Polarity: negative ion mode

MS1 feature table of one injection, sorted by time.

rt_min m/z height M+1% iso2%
15.63 381.273 2.2e1 - -
15.63 425.257 1.0e1 - -
15.63 734.565 7.7e0 - -
15.64 174.860 2.7e1 - -
15.64 925.218 1.8e1 - -
15.64 102.932 1.7e1 - -
15.64 118.903 1.6e1 - -
15.64 421.221 1.4e1 - -
15.65 274.783 2.7e1 - -
15.65 118.924 2.7e1 - -
15.65 407.260 1.7e1 - -
15.65 486.282 1.5e1 - -
15.65 123.897 1.1e1 - -
15.66 136.892 4.1e1 - -
15.66 135.891 1.0e1 - -
15.67 217.851 1.3e1 - -
15.67 283.777 1.0e1 - -
15.68 201.861 2.7e1 - -
15.71 637.134 1.3e1 - -
15.72 707.449 2.0e1 - -
15.72 176.857 1.6e1 - -
15.72 189.855 1.0e1 - -
15.72 406.662 1.0e1 - -
15.74 125.924 4.1e1 - -
15.74 407.257 1.5e1 - -
15.75 681.455 2.3e1 - -
15.75 685.461 1.3e1 - -
15.75 135.899 1.1e1 - -
15.76 451.325 1.0e1 - -
15.77 627.400 1.4e1 - -
15.78 199.798 6.7e0 - -
15.79 406.266 3.7e1 - -
15.79 263.158 2.2e1 - -
15.80 135.893 1.9e1 - -
15.81 265.153 7.1e0 - -
15.82 183.861 1.4e1 - -
15.82 529.011 8.1e0 - -
15.83 174.865 2.2e1 - -
15.83 457.315 1.3e1 - -
15.83 431.075 1.1e1 - -
